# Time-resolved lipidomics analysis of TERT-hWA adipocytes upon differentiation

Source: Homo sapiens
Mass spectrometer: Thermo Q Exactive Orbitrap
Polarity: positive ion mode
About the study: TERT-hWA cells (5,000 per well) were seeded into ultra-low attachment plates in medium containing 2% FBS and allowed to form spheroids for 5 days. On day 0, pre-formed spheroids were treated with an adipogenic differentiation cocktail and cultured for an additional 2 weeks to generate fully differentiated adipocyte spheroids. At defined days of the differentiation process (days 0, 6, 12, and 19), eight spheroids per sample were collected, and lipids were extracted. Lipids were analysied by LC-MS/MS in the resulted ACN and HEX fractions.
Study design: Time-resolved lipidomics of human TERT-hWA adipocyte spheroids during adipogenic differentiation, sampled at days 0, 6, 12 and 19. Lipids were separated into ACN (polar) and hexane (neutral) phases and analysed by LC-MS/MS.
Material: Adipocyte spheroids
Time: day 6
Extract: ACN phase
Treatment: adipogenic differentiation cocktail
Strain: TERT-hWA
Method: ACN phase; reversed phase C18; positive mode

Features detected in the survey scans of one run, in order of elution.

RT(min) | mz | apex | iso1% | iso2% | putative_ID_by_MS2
9.46 | 544.4580 | 2.2e5 | 29 | - | C31H58O6 [M+NH4]+
9.46 | 549.4137 | 1.9e5 | 38 | - |
9.51 | 752.4895 | 1.1e6 | 55 | 15 |
9.51 | 353.2478 | 3.5e5 | 29 | - |
9.51 | 547.4001 | 3.1e5 | 43 | - |
9.51 | 569.3821 | 2.8e5 | 40 | - |
9.51 | 443.2797 | 2.8e5 | 34 | - |
9.51 | 832.5860 | 2.5e5 | 50 | - | PC 40:7, C48H82NO8P [M+H]+
9.51 | 383.2220 | 1.9e5 | - | - |
9.55 | 700.2352 | 6.3e5 | 63 | 51 |
9.69 | 536.1661 | 1.8e6 | 46 | 31 |
9.87 | 738.6469 | 1.6e7 | 46 | 11 |
9.87 | 760.6286 | 1.7e6 | 46 | 12 |
9.87 | 722.5124 | 3.3e5 | 41 | - | C41H73NO7P+
9.87 | 830.5668 | 2.3e5 | 49 | - |
9.91 | 758.5693 | 9.1e6 | 45 | 12 | C42H81NO8P+
9.91 | 703.5752 | 4.2e6 | 44 | 11 |
9.91 | 782.5692 | 2.7e6 | 50 | - |
9.91 | 808.5849 | 2.3e6 | 51 | - |
9.91 | 780.5514 | 8.7e5 | 50 | - | C42H80NO8P [M+Na]+
9.91 | 737.6408 | 7.0e5 | - | - |
9.91 | 725.5571 | 4.8e5 | 45 | 12 |
9.91 | 728.5208 | 3.2e5 | 41 | - |
9.91 | 834.6008 | 3.1e5 | 54 | 15 |
9.91 | 828.6161 | 2.8e5 | 55 | - |
9.91 | 739.5968 | 2.1e5 | 71 | - |
9.91 | 848.5393 | 1.6e5 | 55 | - |
9.95 | 732.5541 | 2.2e7 | 44 | 11 |
9.95 | 706.5385 | 3.7e6 | 42 | 10 | C38H77NO8P+
9.95 | 754.5355 | 2.0e6 | 43 | - |
9.95 | 822.5230 | 4.1e5 | 48 | 12 |
9.95 | 804.5509 | 2.7e5 | 49 | - |
10.00 | 716.5229 | 5.1e5 | 46 | - | C39H75NO8P+
10.04 | 766.5383 | 4.5e5 | 52 | - | C43H77NO8P+
10.09 | 690.5072 | 1.0e6 | 39 | 10 |
10.09 | 740.5226 | 4.2e5 | 48 | - | C41H75NO8P+
10.09 | 906.6068 | 1.8e5 | 58 | - |
10.18 | 784.5842 | 1.6e6 | 48 | 13 |
10.32 | 322.1863 | 2.2e5 | - | - |
10.32 | 748.5278 | 1.5e5 | 43 | - |
10.36 | 509.5043 | 4.8e5 | 35 | - | C32H65N2O2+
10.36 | 554.5618 | 2.4e5 | 35 | - |
10.36 | 531.4864 | 2.4e5 | 37 | - |
10.50 | 753.6134 | 1.2e8 | 45 | 11 |
10.50 | 843.5820 | 2.7e6 | 46 | 13 |
10.50 | 776.0960 | 1.1e6 | 19 | - |
10.50 | 774.5877 | 8.6e5 | - | - |
10.50 | 764.6027 | 7.2e5 | 90 | - |
10.50 | 791.5666 | 6.9e5 | 33 | 11 |
10.50 | 772.5839 | 6.4e5 | 44 | - | C43H83NO8P+
10.50 | 736.6065 | 2.0e5 | 33 | - |
10.50 | 860.5699 | 1.8e5 | 39 | - |
10.50 | 1047.5469 | 1.7e5 | 52 | - |
10.55 | 775.5942 | 1.4e7 | 44 | 11 |
10.55 | 752.6075 | 7.8e6 | - | - |
10.55 | 746.5698 | 1.1e6 | 44 | 13 |
10.55 | 753.5568 | 7.1e5 | 28 | - |
10.55 | 911.5696 | 5.6e5 | 40 | 14 |
10.55 | 833.5514 | 3.1e5 | 48 | 40 |
10.55 | 751.5997 | 2.6e5 | - | - |
10.55 | 753.5221 | 2.4e5 | - | - |
10.55 | 979.5572 | 2.3e5 | 59 | - |
10.55 | 775.0934 | 2.0e5 | - | - |
10.55 | 842.5766 | 1.7e5 | - | - |
10.55 | 810.0879 | 1.6e5 | - | - |
10.55 | 753.5017 | 1.5e5 | - | - |
10.64 | 720.5538 | 4.3e5 | 41 | 11 | PC 31:0, C39H78NO8P [M+H]+
10.64 | 716.5588 | 2.1e5 | 53 | - |
10.68 | 711.5666 | 1.7e6 | 41 | 10 |
10.73 | 724.5275 | 1.1e6 | 53 | 12 | C41H75NO7P+
10.73 | 790.5587 | 4.4e5 | - | - |
10.82 | 663.4540 | 3.3e7 | 46 | 11 | Tris(2,4-di-tert-butylphenyl)phosphate, C42H63O4P [M+H]+
10.82 | 680.4804 | 3.3e7 | 46 | 11 |
10.82 | 708.5115 | 3.2e7 | 49 | 12 |
10.82 | 685.4354 | 1.6e7 | 46 | 11 |
10.82 | 764.5734 | 6.4e6 | 52 | 16 |
10.82 | 750.5598 | 2.5e6 | 53 | 13 |
10.82 | 736.5429 | 1.6e6 | 48 | 15 |
10.82 | 723.5088 | 1.2e6 | - | - |
10.82 | 694.4958 | 1.2e6 | 46 | 12 |
10.82 | 726.4622 | 1.1e6 | 50 | 15 |
10.82 | 778.5896 | 4.6e5 | 56 | 14 |
10.82 | 722.5293 | 4.2e5 | - | - |
10.82 | 796.5639 | 2.3e5 | 49 | - |
10.82 | 792.6061 | 1.8e5 | - | - |
10.86 | 701.4096 | 3.2e6 | 45 | 13 |
10.86 | 784.5288 | 2.6e5 | 46 | - |
10.86 | 1075.7125 | 2.4e5 | 72 | 33 |
10.86 | 753.4231 | 1.6e5 | - | - |
10.86 | 794.6057 | 1.5e5 | 68 | - |
10.91 | 610.1846 | 9.2e6 | 57 | 39 |
11.23 | 550.2186 | 2.1e5 | 47 | - |
11.27 | 786.6015 | 7.0e6 | 50 | 14 | PC 36:2, C44H84NO8P [M+H]+
11.27 | 808.5836 | 6.1e5 | 45 | - |
11.27 | 537.3958 | 3.3e5 | 34 | - |
11.27 | 731.4688 | 2.4e5 | 54 | - |
11.27 | 750.5443 | 2.1e5 | 59 | - |
11.27 | 532.4404 | 1.7e5 | - | - |
11.31 | 560.5023 | 3.0e5 | 35 | - |
11.31 | 538.5205 | 2.5e5 | 41 | - | Cer 34:1;O2, C34H67NO3 [M+H]+
11.36 | 760.5860 | 1.4e7 | 47 | 13 | PC 34:1, C42H82NO8P [M+H]+
11.36 | 782.5679 | 1.2e6 | 46 | - | C42H82NNaO8P+
11.36 | 744.5555 | 5.3e5 | 49 | - |
11.36 | 850.5553 | 2.3e5 | 43 | - |
11.36 | 836.6163 | 1.7e5 | 52 | - |
11.40 | 810.6015 | 7.0e5 | 50 | - | C46H84NO8P [M+H]+
11.45 | 734.5706 | 3.7e6 | 45 | 11 |
11.45 | 718.5395 | 7.2e5 | 44 | - | C39H77NO8P+
11.45 | 731.6073 | 1.9e5 | 46 | - |
11.49 | 768.5550 | 6.8e5 | 49 | 14 |
11.49 | 756.5528 | 3.0e5 | 41 | - |
11.71 | 752.5600 | 1.7e5 | - | - |
11.94 | 537.5362 | 1.2e7 | 39 | 7 |
11.94 | 559.5180 | 6.8e6 | 39 | 7 |
11.94 | 582.5939 | 5.0e6 | 39 | 8 |
11.94 | 638.6567 | 7.2e5 | 45 | 10 |
11.94 | 575.4920 | 5.6e5 | 40 | - |
11.94 | 624.6410 | 2.7e5 | 41 | - |
11.94 | 568.5785 | 1.9e5 | 44 | - |
11.94 | 1096.0468 | 1.7e5 | 78 | - |
11.94 | 610.6253 | 1.6e5 | 42 | - |
12.02 | 684.2038 | 1.4e7 | 67 | 50 |
12.02 | 712.2348 | 1.7e5 | 56 | 52 |
12.11 | 774.6015 | 2.6e5 | - | - |
12.20 | 752.5599 | 6.7e5 | 47 | 13 | C43H79NO7P+
12.20 | 702.5435 | 2.6e5 | 51 | - |
12.20 | 744.5909 | 2.0e5 | 52 | - |
12.29 | 679.4317 | 1.8e5 | 41 | - |
12.34 | 744.1709 | 3.9e5 | 76 | 57 |
12.47 | 746.6065 | 2.6e5 | 50 | - |
12.56 | 624.2372 | 3.8e6 | 60 | 40 |
12.74 | 814.6331 | 2.4e5 | 50 | 21 | PC 38:2, C46H88NO8P [M+H]+
12.83 | 811.6696 | 1.9e5 | 55 | - |
12.92 | 746.5701 | 3.4e5 | 44 | - |
13.01 | 788.6172 | 1.2e6 | 52 | 15 | PC 36:1, C44H86NO8P [M+H]+
13.14 | 548.5046 | 1.6e7 | 40 | 8 | C35H66NO3+
13.14 | 569.4338 | 6.2e6 | 40 | 8 |
13.14 | 576.5356 | 4.7e6 | 42 | 10 |
13.14 | 553.4598 | 2.1e6 | 38 | 8 |
13.14 | 475.4154 | 5.4e5 | 31 | - |
13.14 | 562.5204 | 2.9e5 | - | - |
13.14 | 531.4781 | 2.4e5 | 37 | - |
13.23 | 758.2225 | 7.4e6 | 74 | 60 |
13.50 | 565.5674 | 6.3e6 | 41 | 8 | C36H73N2O2+
13.50 | 587.5492 | 3.8e6 | 40 | 8 |
13.50 | 610.6252 | 2.0e6 | 43 | 9 |
13.50 | 666.6879 | 3.4e5 | 54 | - |
13.50 | 603.5231 | 3.1e5 | 38 | - |
13.50 | 643.5279 | 2.4e5 | 41 | - |
13.50 | 638.5725 | 1.8e5 | 39 | - |
13.59 | 818.1895 | 2.1e5 | 78 | 62 |
13.59 | 617.5124 | 1.7e5 | 37 | - |
13.86 | 698.2559 | 6.9e6 | 66 | 50 |
13.86 | 726.2870 | 2.1e5 | 67 | 43 |
14.21 | 813.6855 | 3.7e5 | - | - | SM 42:2;O2, C47H93N2O6P [M+H]+
14.39 | 832.2415 | 2.4e6 | 77 | 67 |
14.43 | 647.4596 | 4.4e6 | 47 | 11 |
14.43 | 429.2408 | 6.9e5 | 28 | 7 |
14.43 | 814.6885 | 1.9e5 | - | - |
14.79 | 787.6698 | 1.6e5 | - | - |
15.01 | 772.2747 | 2.8e6 | 71 | 56 |
15.05 | 593.5989 | 1.1e6 | 41 | 9 | C38H77N2O2+
15.05 | 615.5807 | 6.7e5 | 45 | 10 |
15.05 | 638.6568 | 3.6e5 | 39 | - |
15.37 | 906.2605 | 5.6e5 | - | - |
15.37 | 907.2613 | 5.4e5 | 81 | 42 |
16.04 | 846.2935 | 5.5e5 | 84 | 69 |
16.13 | 815.7012 | 1.9e5 | 57 | - |
16.30 | 981.2800 | 2.0e5 | 84 | 49 |
16.30 | 980.2793 | 2.0e5 | - | - |
17.14 | 1054.2989 | 1.8e5 | 89 | 98 |
18.43 | 359.2408 | 1.7e5 | - | - |
19.67 | 838.8393 | 1.6e5 | - | - |
19.67 | 705.5832 | 1.6e5 | 51 | - |
20.07 | 351.0997 | 2.9e5 | - | - |
20.07 | 770.8518 | 2.1e5 | - | - |
20.17 | 828.8106 | 1.5e5 | - | - |
20.30 | 634.8770 | 4.4e5 | - | - |
20.56 | 900.8034 | 1.9e5 | 60 | - |
20.56 | 905.7575 | 1.7e5 | 61 | - |
20.74 | 874.7867 | 2.9e5 | 51 | 18 |
20.74 | 879.7422 | 2.7e5 | 59 | - |
20.78 | 556.8608 | 4.3e5 | - | - |
20.83 | 566.8895 | 6.4e5 | - | - |
20.96 | 624.8482 | 3.3e5 | - | - |
21.01 | 702.8644 | 3.2e5 | - | - |
21.09 | 692.8356 | 2.7e5 | - | - |
21.18 | 430.9144 | 1.5e6 | - | - |
21.18 | 498.9020 | 9.8e5 | - | - |
21.23 | 760.8231 | 2.0e5 | - | - |
21.49 | 907.7733 | 2.5e5 | 69 | - |
21.54 | 902.8181 | 2.4e5 | 64 | 25 |
21.67 | 876.8022 | 2.5e5 | 60 | 18 |
21.67 | 881.7573 | 2.4e5 | 57 | - |
21.76 | 317.1153 | 2.1e5 | - | - |
24.06 | 478.8445 | 2.2e5 | - | - |
24.46 | 515.8925 | 1.9e5 | - | - |
26.99 | 283.2635 | 4.8e5 | - | - | C18H35O2+
27.16 | 548.5046 | 3.5e6 | 40 | 8 | C35H66NO3+
27.16 | 330.9002 | 2.0e5 | - | - |
